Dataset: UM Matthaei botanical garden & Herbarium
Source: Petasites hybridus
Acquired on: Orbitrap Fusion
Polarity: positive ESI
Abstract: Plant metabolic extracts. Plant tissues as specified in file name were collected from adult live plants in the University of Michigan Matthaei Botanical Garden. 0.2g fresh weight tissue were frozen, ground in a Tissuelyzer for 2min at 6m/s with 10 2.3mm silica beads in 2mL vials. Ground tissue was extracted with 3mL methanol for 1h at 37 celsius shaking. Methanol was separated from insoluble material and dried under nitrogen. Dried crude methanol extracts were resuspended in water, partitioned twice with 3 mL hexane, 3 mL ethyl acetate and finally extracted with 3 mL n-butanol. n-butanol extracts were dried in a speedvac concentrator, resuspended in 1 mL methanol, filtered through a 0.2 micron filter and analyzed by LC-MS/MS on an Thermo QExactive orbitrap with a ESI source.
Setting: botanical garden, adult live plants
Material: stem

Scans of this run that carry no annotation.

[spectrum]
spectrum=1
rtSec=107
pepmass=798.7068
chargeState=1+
122.9248 = 62.30
190.9121 = 29.17
206.8860 = 29.20
258.8997 = 48.61
274.8736 = 100.00
290.8473 = 15.34
342.8607 = 10.68
358.8361 = 5.40
410.8495 = 13.77
426.8206 = 6.02

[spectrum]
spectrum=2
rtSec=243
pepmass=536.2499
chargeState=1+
167.0551 = 8.76
168.9518 = 5.26
219.8159 = 4.76
271.2453 = 9.05
299.0620 = 18.99
334.3577 = 11.59
334.3970 = 11.07
390.1908 = 45.12
422.4176 = 9.50
536.2494 = 100.00

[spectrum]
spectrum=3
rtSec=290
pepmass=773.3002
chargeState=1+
189.0528 = 8.50
344.8766 = 7.50
356.8436 = 9.09
379.1329 = 7.58
414.1634 = 13.26
415.1724 = 19.71
541.7872 = 8.25
563.2245 = 13.79
747.4191 = 12.98
773.2979 = 100.00

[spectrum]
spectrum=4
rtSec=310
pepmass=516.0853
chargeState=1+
219.0180 = 23.82
251.1647 = 14.79
280.9641 = 65.77
298.9746 = 100.00
316.9852 = 25.29
347.0800 = 12.61
349.0262 = 50.10
367.0388 = 16.97
475.0583 = 74.22
493.0696 = 85.89

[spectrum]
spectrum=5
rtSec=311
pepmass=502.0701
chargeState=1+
201.0076 = 9.24
219.0185 = 21.95
237.0286 = 6.85
280.9644 = 46.44
298.9747 = 100.00
299.0083 = 6.26
316.9854 = 43.24
335.0114 = 22.78
461.0423 = 39.75
479.0528 = 64.99

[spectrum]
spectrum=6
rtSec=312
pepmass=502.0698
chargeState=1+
201.0073 = 13.31
214.9534 = 7.89
219.0177 = 30.83
280.9638 = 52.78
298.9748 = 100.00
316.9850 = 39.14
335.0114 = 24.99
353.0210 = 8.80
461.0419 = 38.82
479.0532 = 54.88

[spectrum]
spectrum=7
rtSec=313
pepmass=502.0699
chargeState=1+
191.1432 = 40.80
201.0073 = 12.68
219.0179 = 26.10
280.9656 = 39.60
298.9746 = 100.00
316.9854 = 34.84
335.0111 = 14.81
353.0231 = 13.01
461.0426 = 37.65
479.0523 = 60.30

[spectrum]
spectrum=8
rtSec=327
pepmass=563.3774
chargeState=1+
177.0887 = 100.00
193.1199 = 8.62
207.0992 = 94.24
223.1306 = 57.37
253.1408 = 91.36
283.1513 = 25.46
329.1942 = 13.81
334.3994 = 8.45
369.2242 = 7.05
436.1735 = 6.87

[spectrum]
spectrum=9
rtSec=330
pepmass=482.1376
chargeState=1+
158.9968 = 10.63
177.0074 = 5.66
280.9637 = 3.59
298.9744 = 6.82
304.9891 = 2.61
361.1542 = 2.95
379.1645 = 6.93
441.1105 = 47.36
459.1213 = 100.00
482.1375 = 6.02

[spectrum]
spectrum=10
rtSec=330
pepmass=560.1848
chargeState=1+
158.9975 = 12.88
203.1795 = 12.66
221.1904 = 14.55
256.9650 = 11.87
298.9759 = 8.03
316.9855 = 100.00
334.9971 = 57.42
468.6639 = 7.91
519.1570 = 49.68
537.1680 = 42.02

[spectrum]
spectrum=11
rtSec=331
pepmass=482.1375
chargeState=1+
158.9970 = 11.18
164.8372 = 2.48
177.0067 = 5.40
298.9755 = 5.93
304.9895 = 3.55
361.1567 = 3.52
379.1625 = 3.57
441.1111 = 46.68
459.1213 = 100.00
482.1354 = 7.01

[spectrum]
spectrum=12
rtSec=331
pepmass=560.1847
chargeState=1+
203.1796 = 16.28
258.3050 = 6.33
298.9742 = 7.46
303.6990 = 6.15
316.9846 = 35.89
317.0179 = 7.15
334.9946 = 14.84
367.1335 = 6.83
519.1582 = 100.00
537.1695 = 23.00

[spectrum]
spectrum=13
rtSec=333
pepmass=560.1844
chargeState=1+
203.1799 = 9.39
298.9759 = 5.09
316.9846 = 10.72
334.9943 = 4.44
519.1578 = 100.00
537.1684 = 23.90
560.1820 = 5.28

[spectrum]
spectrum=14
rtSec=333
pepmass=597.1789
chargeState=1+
298.9744 = 3.33
316.9855 = 3.50
435.1700 = 7.77
453.1795 = 6.79
455.1053 = 2.70
515.1265 = 21.66
533.1373 = 20.74
551.1478 = 100.00
569.1571 = 4.66
574.1628 = 3.46

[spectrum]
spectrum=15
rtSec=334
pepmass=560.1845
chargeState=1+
147.1168 = 2.24
203.1794 = 8.39
298.9750 = 3.71
316.9862 = 15.86
334.9942 = 4.86
501.1494 = 2.67
516.0685 = 2.26
519.1580 = 100.00
537.1673 = 23.68
560.1813 = 4.41

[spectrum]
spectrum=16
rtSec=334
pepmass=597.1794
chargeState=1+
316.9841 = 3.31
387.1448 = 3.47
431.1064 = 3.31
435.1715 = 7.24
453.1821 = 6.05
515.1267 = 22.35
533.1370 = 21.17
551.1475 = 100.00
569.1597 = 3.94
574.1615 = 4.27

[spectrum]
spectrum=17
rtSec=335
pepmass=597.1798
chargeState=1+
259.9419 = 4.33
269.0277 = 3.45
298.9762 = 4.15
387.1429 = 6.13
435.1714 = 7.97
453.1783 = 7.48
515.1250 = 29.91
533.1364 = 22.94
551.1475 = 100.00
574.1631 = 4.59

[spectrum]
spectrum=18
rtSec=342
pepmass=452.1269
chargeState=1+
219.0177 = 3.11
298.9749 = 2.17
316.9857 = 2.10
331.1429 = 11.02
349.1535 = 32.32
411.0998 = 60.45
429.1106 = 100.00
447.1224 = 4.96
452.1280 = 6.23

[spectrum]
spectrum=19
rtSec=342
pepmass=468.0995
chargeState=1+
198.9697 = 8.86
216.9797 = 15.04
234.9901 = 68.12
299.0954 = 17.54
314.9471 = 15.99
329.1067 = 9.65
347.1156 = 100.00
365.1258 = 29.71
427.0698 = 33.79
445.0841 = 15.50

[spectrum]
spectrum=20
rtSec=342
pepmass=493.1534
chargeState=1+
331.1427 = 6.02
349.1535 = 14.77
411.0997 = 61.87
429.1105 = 100.00
447.1212 = 4.23
452.1264 = 6.95

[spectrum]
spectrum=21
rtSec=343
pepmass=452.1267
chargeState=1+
173.0128 = 4.04
219.0178 = 4.73
244.9974 = 3.71
331.1425 = 10.40
349.1534 = 29.22
411.0995 = 62.45
429.1105 = 100.00
437.3423 = 3.39
447.1199 = 4.65
452.1279 = 8.84

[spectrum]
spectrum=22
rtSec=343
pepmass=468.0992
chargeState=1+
202.1670 = 14.98
234.9902 = 49.98
296.9350 = 12.39
299.0945 = 14.58
314.9466 = 13.55
338.1096 = 15.14
347.1159 = 100.00
365.1263 = 39.84
427.0701 = 42.07
445.0822 = 19.73

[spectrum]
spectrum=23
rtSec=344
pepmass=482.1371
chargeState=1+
158.9966 = 15.72
177.0071 = 5.75
219.0178 = 3.31
244.9974 = 3.95
298.9738 = 2.87
361.1523 = 5.77
379.1642 = 16.52
441.1104 = 61.57
459.1211 = 100.00
482.1377 = 7.87

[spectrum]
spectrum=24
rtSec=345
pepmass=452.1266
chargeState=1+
145.9291 = 3.16
219.0169 = 4.20
327.3023 = 3.36
331.1434 = 8.76
349.1533 = 28.59
411.0999 = 60.30
429.1104 = 100.00
447.1217 = 5.04
452.1264 = 5.57

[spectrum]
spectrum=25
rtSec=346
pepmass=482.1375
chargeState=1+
107.0861 = 4.36
158.9970 = 13.22
177.0072 = 7.67
219.0178 = 5.62
298.9728 = 3.87
303.0396 = 3.71
379.1632 = 18.62
441.1104 = 55.13
459.1209 = 100.00
482.1371 = 7.68

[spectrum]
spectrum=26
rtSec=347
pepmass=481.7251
219.0180 = 7.75
243.0181 = 4.75
261.0288 = 6.48
328.1798 = 7.03
379.1646 = 11.21
391.3358 = 3.61
409.2065 = 4.50
437.3414 = 5.26
441.1107 = 63.23
459.1211 = 100.00

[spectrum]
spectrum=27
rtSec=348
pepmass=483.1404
217.1589 = 4.57
235.1695 = 3.61
362.1566 = 4.89
380.1685 = 10.06
441.1118 = 9.16
442.1135 = 65.19
459.1208 = 14.22
460.1242 = 100.00
483.1425 = 6.43

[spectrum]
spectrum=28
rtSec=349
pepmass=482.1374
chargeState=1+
219.0179 = 3.37
237.0275 = 2.67
298.9748 = 4.98
302.9763 = 2.20
316.9852 = 2.24
361.1534 = 7.62
379.1644 = 19.95
441.1107 = 65.28
459.1214 = 100.00
482.1376 = 7.56

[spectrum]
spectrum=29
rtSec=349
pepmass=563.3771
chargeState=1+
177.0885 = 100.00
193.1196 = 8.01
207.0993 = 95.75
223.1306 = 53.47
253.1409 = 62.01
283.1513 = 27.29
329.1932 = 9.22
369.2250 = 10.39
385.1639 = 4.67
510.8848 = 5.40

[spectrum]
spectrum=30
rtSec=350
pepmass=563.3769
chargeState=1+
177.0886 = 98.24
191.0541 = 5.21
193.1204 = 12.67
207.0991 = 100.00
223.1304 = 50.44
253.1410 = 65.97
262.1148 = 4.86
283.1522 = 24.60
329.1942 = 7.22
368.2362 = 5.26

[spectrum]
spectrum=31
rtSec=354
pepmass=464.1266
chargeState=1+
158.9968 = 4.10
256.9647 = 3.56
274.9743 = 3.47
288.0584 = 9.15
298.9747 = 3.78
316.9858 = 11.92
334.9965 = 5.52
343.1422 = 10.19
423.0998 = 100.00
441.1104 = 16.71

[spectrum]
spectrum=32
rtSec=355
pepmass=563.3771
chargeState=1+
82.9288 = 7.89
177.0887 = 99.76
193.1184 = 9.84
207.0992 = 100.00
223.1304 = 49.24
253.1406 = 75.68
283.1518 = 22.38
329.1953 = 9.23
550.1121 = 6.87
550.6234 = 7.36

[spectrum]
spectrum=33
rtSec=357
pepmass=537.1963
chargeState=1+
82.9345 = 5.81
152.9585 = 4.31
236.2447 = 6.21
289.0540 = 28.03
289.1418 = 29.47
299.0635 = 5.92
300.0627 = 5.96
446.4247 = 5.14
493.2030 = 13.49
537.1952 = 100.00

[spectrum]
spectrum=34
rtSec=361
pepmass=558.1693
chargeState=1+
165.1255 = 5.18
219.0180 = 6.29
298.9759 = 29.61
316.9851 = 18.02
391.1061 = 4.98
410.2393 = 5.01
517.1419 = 100.00
535.1533 = 55.13
550.5479 = 4.79
558.1706 = 8.56

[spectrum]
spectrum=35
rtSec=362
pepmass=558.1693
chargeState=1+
123.1411 = 2.65
298.9751 = 15.62
316.9850 = 9.71
379.0463 = 3.31
437.1841 = 3.70
517.1417 = 100.00
535.1528 = 28.34
558.1691 = 3.43

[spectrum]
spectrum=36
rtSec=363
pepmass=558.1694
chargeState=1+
87.9892 = 2.96
94.0505 = 3.35
115.9942 = 3.11
298.9743 = 10.47
316.9855 = 6.78
374.3418 = 3.43
437.1866 = 3.76
455.1973 = 3.96
517.1415 = 100.00
535.1518 = 16.48

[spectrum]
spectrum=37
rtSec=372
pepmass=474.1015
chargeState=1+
282.9585 = 32.03
289.0746 = 9.12
300.9691 = 84.96
318.9798 = 100.00
323.0806 = 10.57
336.9907 = 15.83
341.9958 = 9.74
369.0314 = 8.23
387.0424 = 47.58
410.0582 = 12.85

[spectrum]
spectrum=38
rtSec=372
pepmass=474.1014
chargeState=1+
282.9585 = 30.30
289.0746 = 8.58
300.9690 = 86.08
318.9796 = 100.00
323.0804 = 11.57
336.9902 = 16.16
341.9955 = 12.15
369.0316 = 9.47
387.0421 = 52.10
410.0580 = 15.95

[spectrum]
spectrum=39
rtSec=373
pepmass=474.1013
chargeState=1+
282.9584 = 30.93
289.0748 = 8.43
300.9691 = 83.50
318.9796 = 100.00
323.0805 = 10.66
336.9900 = 13.24
341.9955 = 10.63
369.0312 = 10.18
387.0421 = 52.39
410.0583 = 15.36

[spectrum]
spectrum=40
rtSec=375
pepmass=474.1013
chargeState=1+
282.9585 = 32.08
289.0745 = 9.38
300.9691 = 85.89
318.9797 = 100.00
323.0805 = 11.92
336.9903 = 17.15
341.9955 = 12.26
369.0318 = 9.78
387.0422 = 52.73
410.0584 = 17.42

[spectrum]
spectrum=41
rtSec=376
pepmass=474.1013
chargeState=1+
282.9585 = 31.03
289.0750 = 9.47
300.9692 = 86.28
318.9798 = 100.00
323.0807 = 11.34
336.9904 = 14.82
341.9958 = 11.99
369.0315 = 9.92
387.0424 = 53.27
410.0581 = 16.61

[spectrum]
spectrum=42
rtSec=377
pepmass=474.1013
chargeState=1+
282.9584 = 29.64
289.0747 = 8.88
300.9691 = 83.50
318.9797 = 100.00
323.0808 = 11.87
336.9906 = 15.44
341.9957 = 10.93
369.0318 = 9.78
387.0423 = 51.03
410.0580 = 15.32

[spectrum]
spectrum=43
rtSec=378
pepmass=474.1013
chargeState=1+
282.9584 = 31.74
300.9691 = 84.77
318.9796 = 100.00
323.0804 = 11.47
336.9901 = 15.91
341.9958 = 12.54
369.0317 = 9.20
387.0422 = 54.44
405.0530 = 8.65
410.0581 = 17.11

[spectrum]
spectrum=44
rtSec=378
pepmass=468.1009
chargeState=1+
231.1388 = 12.23
347.1169 = 51.86
365.1268 = 58.74
383.1362 = 5.05
385.0629 = 60.74
403.0737 = 90.58
427.0720 = 5.94
445.0842 = 100.00
463.0957 = 32.32
468.1015 = 5.94

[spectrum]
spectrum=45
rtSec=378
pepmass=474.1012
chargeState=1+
282.9585 = 32.20
300.9692 = 80.03
318.9798 = 100.00
323.0804 = 10.02
336.9903 = 16.89
341.9958 = 11.61
369.0316 = 9.84
387.0422 = 54.25
410.0583 = 18.01
433.0909 = 16.14

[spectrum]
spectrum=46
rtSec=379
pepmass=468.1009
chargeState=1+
231.1378 = 8.90
347.1171 = 53.56
365.1275 = 48.66
367.0532 = 8.33
385.0631 = 54.74
403.0741 = 87.16
427.0751 = 7.10
445.0847 = 100.00
463.0948 = 31.13
468.0997 = 7.32

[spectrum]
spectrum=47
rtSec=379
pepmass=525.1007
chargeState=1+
123.1175 = 11.94
231.1377 = 34.81
303.0683 = 30.10
321.0770 = 15.05
363.0891 = 100.00
381.1027 = 12.73
383.0248 = 11.24
401.0356 = 97.80
461.0574 = 9.46
479.0675 = 23.77

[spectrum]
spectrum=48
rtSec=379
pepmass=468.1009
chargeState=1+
231.1370 = 11.38
347.1168 = 59.91
365.1273 = 48.10
367.0562 = 8.80
385.0631 = 55.57
403.0737 = 85.01
427.0749 = 7.73
445.0843 = 100.00
463.0949 = 27.37
468.1013 = 7.65

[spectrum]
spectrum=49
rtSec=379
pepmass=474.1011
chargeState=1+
282.9585 = 33.33
300.9693 = 78.47
318.9798 = 100.00
323.0805 = 12.40
336.9904 = 14.36
341.9951 = 10.85
369.0315 = 10.08
387.0423 = 53.61
410.0582 = 18.13
433.0909 = 17.94

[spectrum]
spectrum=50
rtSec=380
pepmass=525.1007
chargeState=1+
123.1173 = 18.35
231.1382 = 42.80
277.2169 = 9.41
303.0679 = 28.22
321.0790 = 13.27
363.0893 = 100.00
381.0993 = 9.94
383.0238 = 12.79
401.0356 = 93.99
479.0656 = 21.62

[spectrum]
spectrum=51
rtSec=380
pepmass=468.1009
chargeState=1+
231.1386 = 9.01
347.1174 = 36.84
365.1274 = 41.89
367.0526 = 7.42
385.0624 = 47.00
403.0736 = 77.73
427.0782 = 5.55
445.0844 = 100.00
463.0958 = 23.24
468.1024 = 9.70

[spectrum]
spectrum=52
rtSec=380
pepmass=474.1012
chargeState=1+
282.9589 = 31.57
300.9692 = 87.35
318.9798 = 100.00
323.0804 = 11.94
336.9904 = 16.64
341.9955 = 9.43
369.0323 = 10.80
387.0421 = 53.08
410.0589 = 15.73
433.0902 = 12.46

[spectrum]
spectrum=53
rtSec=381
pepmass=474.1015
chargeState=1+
282.9586 = 36.33
289.0743 = 8.45
300.9692 = 91.85
318.9797 = 100.00
323.0803 = 11.43
336.9904 = 16.14
341.9956 = 11.65
369.0313 = 10.18
387.0424 = 48.39
410.0591 = 15.05

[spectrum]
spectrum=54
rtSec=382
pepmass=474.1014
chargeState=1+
282.9583 = 28.78
289.0746 = 10.13
300.9691 = 83.40
318.9798 = 100.00
323.0803 = 10.22
336.9902 = 16.78
341.9959 = 10.35
369.0312 = 9.91
387.0422 = 55.32
410.0583 = 14.48

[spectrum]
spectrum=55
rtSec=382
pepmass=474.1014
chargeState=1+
282.9581 = 32.28
289.0752 = 7.82
300.9691 = 88.04
318.9796 = 100.00
323.0804 = 11.05
336.9906 = 18.15
341.9953 = 12.21
369.0308 = 10.70
387.0421 = 53.03
410.0577 = 16.53

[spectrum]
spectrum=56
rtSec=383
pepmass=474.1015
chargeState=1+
282.9584 = 28.12
300.9691 = 81.40
305.0696 = 6.41
318.9796 = 100.00
323.0802 = 10.56
336.9908 = 18.90
341.9951 = 9.62
369.0314 = 8.80
387.0417 = 49.05
410.0581 = 14.78

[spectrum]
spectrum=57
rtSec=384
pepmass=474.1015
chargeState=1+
282.9585 = 32.18
289.0749 = 9.92
300.9692 = 87.06
318.9797 = 100.00
323.0803 = 11.79
336.9904 = 16.60
341.9963 = 11.10
387.0423 = 52.05
405.0519 = 8.89
410.0584 = 17.03

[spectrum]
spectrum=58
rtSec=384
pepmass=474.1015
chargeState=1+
282.9584 = 31.08
300.9690 = 77.64
318.9797 = 100.00
323.0806 = 13.24
336.9904 = 15.84
341.9961 = 12.73
369.0324 = 8.95
387.0423 = 48.56
405.0541 = 7.93
410.0579 = 17.35

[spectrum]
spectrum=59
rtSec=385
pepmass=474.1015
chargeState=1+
282.9585 = 30.27
289.0749 = 8.11
300.9692 = 80.81
318.9797 = 100.00
323.0811 = 9.76
336.9901 = 14.90
341.9955 = 10.19
369.0310 = 8.12
387.0424 = 44.17
410.0586 = 14.55

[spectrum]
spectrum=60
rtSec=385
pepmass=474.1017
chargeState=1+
282.9586 = 31.81
289.0745 = 9.45
300.9690 = 82.81
318.9796 = 100.00
323.0794 = 11.46
336.9900 = 13.40
341.9963 = 12.06
369.0304 = 8.11
387.0422 = 55.62
410.0577 = 14.54
